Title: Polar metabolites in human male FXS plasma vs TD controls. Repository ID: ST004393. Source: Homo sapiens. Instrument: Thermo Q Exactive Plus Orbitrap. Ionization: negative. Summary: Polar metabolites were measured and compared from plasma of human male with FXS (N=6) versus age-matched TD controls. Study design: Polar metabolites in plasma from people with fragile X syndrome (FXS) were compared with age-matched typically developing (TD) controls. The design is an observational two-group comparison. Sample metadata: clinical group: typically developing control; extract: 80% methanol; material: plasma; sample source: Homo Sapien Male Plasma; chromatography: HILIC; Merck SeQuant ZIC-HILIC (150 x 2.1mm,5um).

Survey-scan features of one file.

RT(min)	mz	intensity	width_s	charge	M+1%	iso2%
8.98	109.003	1.5e5	98	-	-	-
8.98	161.082	1.3e5	6	-	-	-
8.98	305.099	1.2e5	7	-	-	-
8.98	204.088	1.0e5	6	-	-	-
8.98	199.073	9.1e4	7	-	-	-
8.98	147.055	8.6e4	7	-	-	-
8.98	141.066	7.8e4	9	-	-	-
8.98	111.044	6.8e4	7	-	-	-
8.98	162.030	6.6e4	6	-	-	-
8.98	258.921	6.5e4	72	-	-	-
8.99	339.200	4.4e5	20	1	25	-
9.01	122.024	7.3e5	12	-	-	-
9.01	159.067	5.2e5	9	-	-	-
9.01	297.153	4.1e5	20	1	20	-
9.01	124.039	4.0e5	49	-	-	-
9.01	300.005	2.7e5	10	1	12	-
9.01	173.046	2.2e5	9	-	-	-
9.01	119.024	1.9e5	19	-	-	-
9.01	190.017	1.9e5	12	-	-	-
9.01	213.089	1.6e5	9	-	-	-
9.01	74.992	1.6e5	26	-	-	-
9.01	152.045	1.5e5	7	-	-	-
9.01	248.080	1.2e5	10	-	-	-
9.01	191.093	8.6e4	14	-	-	-
9.01	407.902	3.0e5	16	-	-	-
9.01	426.023	1.4e5	13	-	-	-
9.01	485.134	1.1e5	21	-	-	-
9.03	122.035	8.0e5	7	-	-	-
9.03	118.040	8.0e5	9	-	-	-
9.03	121.040	7.8e5	36	-	-	-
9.03	190.035	7.6e5	17	1	7	-
9.03	130.040	7.0e5	7	-	-	-
9.03	157.051	6.7e5	9	-	-	-
9.03	120.056	6.3e5	9	-	-	-
9.03	171.067	6.2e5	9	-	-	-
9.03	136.051	6.2e5	7	-	-	-
9.03	133.051	6.1e5	4	-	-	-
9.03	107.024	4.8e5	7	-	-	-
9.03	147.067	4.1e5	9	-	-	-
9.03	175.062	3.7e5	7	-	-	-
9.03	124.050	3.2e5	19	-	-	-
9.03	172.062	3.1e5	9	-	-	-
9.03	160.051	2.7e5	19	-	-	-
9.03	177.077	2.4e5	17	-	-	-
9.03	146.071	2.3e5	9	-	-	-
9.03	116.024	2.2e5	19	-	-	-
9.03	190.073	2.2e5	9	-	-	-
9.03	164.046	2.1e5	7	-	-	-
9.03	108.038	2.0e5	9	-	-	-
9.03	133.040	1.9e5	17	-	-	-
9.03	120.019	1.7e5	7	-	-	-
9.03	123.019	1.6e5	13	-	-	-
9.03	89.013	1.5e5	9	-	-	-
9.03	119.060	1.5e5	17	-	-	-
9.03	188.057	1.5e5	17	-	-	-
9.03	150.030	1.4e5	7	-	-	-
9.03	156.056	1.4e5	9	-	-	-
9.03	196.062	1.4e5	23	-	-	-
9.03	195.050	1.3e5	45	-	-	-
9.03	164.082	1.3e5	7	-	-	-
9.03	166.061	1.3e5	6	-	-	-
9.03	191.056	1.3e5	14	-	-	-
9.03	200.057	1.2e5	23	-	-	-
9.03	155.035	1.2e5	6	-	-	-
9.03	135.067	1.1e5	6	-	-	-
9.03	203.093	1.1e5	6	-	-	-
9.03	111.055	1.1e5	16	-	-	-
9.03	176.046	1.1e5	6	-	-	-
9.03	178.061	1.0e5	7	-	-	-
9.03	118.050	1.0e5	50	-	-	-
9.03	158.071	9.6e4	6	-	-	-
9.03	138.030	9.2e4	10	-	-	-
9.03	149.035	8.8e4	6	-	-	-
9.03	230.104	6.6e4	30	-	-	-
9.03	215.056	6.5e4	9	-	-	-
9.03	170.081	6.5e4	23	-	-	-
9.03	484.880	3.5e5	17	-	-	-
9.03	408.899	1.8e5	16	-	-	-
9.03	486.877	7.7e4	16	-	-	-
9.03	251.003	7.0e4	10	-	-	-
9.05	175.024	3.8e5	12	-	-	-
9.05	139.006	2.4e5	74	-	-	-
9.05	336.899	2.0e5	17	-	-	-
9.05	94.976	1.7e5	6	-	-	-
9.05	353.060	1.5e5	9	-	-	-
9.05	474.843	1.2e5	13	1	45	19
9.05	172.024	1.0e5	19	-	-	-
9.05	95.009	8.7e4	65	-	-	-
9.06	499.150	1.0e5	21	-	-	-
9.08	253.032	1.8e5	10	-	-	-
9.08	177.040	1.5e5	32	-	-	-
9.08	203.067	1.2e5	10	-	-	-
9.08	157.013	1.0e5	10	-	-	-
9.08	103.998	8.6e4	83	-	-	-
9.08	118.021	7.1e4	17	-	-	-
9.08	562.857	1.0e5	16	-	-	-
9.10	175.018	1.4e5	14	-	-	-
9.10	396.865	1.1e5	14	-	-	-
9.10	388.892	9.9e4	24	1	33	-
9.10	136.990	7.2e4	58	-	-	-
9.10	466.869	7.1e4	18	1	28	-
9.10	414.876	6.5e4	12	1	20	-
9.13	210.931	4.2e5	110	-	-	-
9.13	133.051	3.8e5	9	-	-	-
9.13	209.934	1.2e5	16	-	-	-
9.13	171.040	7.4e4	9	-	-	-
9.13	318.020	7.3e4	14	-	-	-
9.15	227.982	1.9e5	14	-	-	-
9.15	192.022	1.6e5	22	-	-	-
9.15	212.005	8.2e4	12	-	-	-
9.15	246.968	6.6e4	13	-	-	-
9.17	85.028	6.6e5	71	-	-	-
9.17	71.012	3.2e5	60	-	-	-
9.17	442.963	1.5e5	20	1	27	-
9.20	92.024	5.3e5	7	-	-	-
9.20	77.968	4.8e5	23	-	-	-
9.20	99.007	4.3e5	26	-	-	-
9.20	108.019	3.8e5	6	-	-	-
9.20	82.040	3.4e5	7	-	-	-
9.20	116.034	2.1e5	53	-	-	-
9.20	135.030	1.6e5	12	-	-	-
9.20	97.039	1.6e5	6	-	-	-
9.20	158.046	1.5e5	10	-	-	-
9.20	138.066	1.5e5	6	-	-	-
9.20	134.071	1.2e5	6	-	-	-
9.20	172.949	1.1e5	25	-	-	-
9.20	166.061	1.0e5	7	-	-	-
9.20	120.019	9.0e4	7	-	-	-
9.20	211.073	8.2e4	13	-	-	-
9.20	212.094	8.2e4	9	-	-	-
9.20	161.082	8.2e4	14	-	-	-
9.20	132.019	8.0e4	7	-	-	-
9.20	199.062	7.9e4	10	-	-	-
9.20	148.062	7.8e4	9	-	-	-
9.20	284.974	7.4e4	16	-	-	-
9.20	390.982	7.0e4	21	1	20	-
9.22	160.024	7.1e5	13	-	-	-
9.22	78.966	3.7e5	46	-	-	-
9.22	133.051	3.3e5	7	-	-	-
9.22	165.040	2.3e5	27	-	-	-
9.22	520.940	9.5e4	19	-	-	-
9.22	94.971	7.7e4	12	-	-	-
9.22	135.019	6.6e4	9	-	-	-
9.25	111.008	6.4e5	37	-	-	-
9.25	209.030	4.6e5	20	-	-	-
9.25	127.039	1.0e5	58	-	-	-
9.25	88.011	9.8e4	17	-	-	-
9.25	166.050	6.6e4	59	-	-	-
9.27	120.011	7.5e5	7	-	-	-
9.29	133.050	3.0e5	29	-	-	-
9.29	151.984	2.0e5	14	-	-	-
9.29	135.030	1.3e5	9	-	-	-
9.29	108.038	1.0e5	14	-	-	-
9.29	158.071	6.8e4	7	-	-	-
9.32	121.040	5.5e5	25	-	-	-
9.32	260.999	3.4e5	14	1	6	13
9.32	247.031	1.6e5	13	-	-	-
9.34	90.970	4.4e5	38	-	-	-
9.34	135.970	1.3e5	190	-	-	-
9.34	396.957	1.1e5	10	1	13	-
9.34	233.078	1.0e5	13	-	-	-
9.34	147.017	7.5e4	10	-	-	-
9.34	347.040	6.7e4	12	1	11	-
9.34	243.024	6.5e4	14	-	-	-
9.35	474.934	8.0e4	13	-	-	-
9.37	172.964	1.0e5	16	-	-	-
9.37	198.954	6.7e4	9	-	-	-
9.37	261.029	3.1e5	12	1	5	4
9.39	178.061	8.2e4	9	-	-	-
9.39	94.950	7.8e4	23	-	-	-
9.39	148.014	7.7e4	33	-	-	-
9.41	74.992	1.7e5	49	-	-	-
9.41	313.931	8.1e4	96	-	-	-
9.41	114.027	6.5e4	27	-	-	-
9.44	167.001	1.5e5	13	-	-	-
9.44	172.965	1.2e5	10	-	-	-
9.44	307.151	6.8e4	11	-	-	-
9.44	134.071	6.5e4	17	-	-	-
9.46	91.029	3.9e5	6	-	-	-
9.46	172.949	1.4e5	9	-	-	-
9.46	134.972	1.1e5	87	-	-	-
9.46	119.060	9.0e4	7	-	-	-
9.46	140.011	8.9e4	19	-	-	-
9.46	158.046	8.2e4	19	-	-	-
9.46	138.066	8.1e4	20	-	-	-
9.46	188.057	8.0e4	7	-	-	-
9.46	152.046	7.6e4	26	-	-	-
9.46	183.067	7.4e4	7	-	-	-
9.46	211.073	7.0e4	16	-	-	-
9.46	158.126	6.5e4	6	-	-	-
9.49	103.002	5.3e5	14	-	-	-
9.49	234.921	4.2e5	87	-	-	-
9.49	312.899	1.9e5	56	-	-	-
9.49	279.072	8.2e4	10	1	17	-
9.49	148.990	7.5e4	7	-	-	-
9.49	176.057	6.7e4	16	-	-	-
9.51	228.915	7.9e4	16	-	-	-
9.53	78.966	3.8e5	17	-	-	-
9.53	174.961	3.0e5	104	-	-	-
9.53	172.949	1.2e5	16	-	-	-
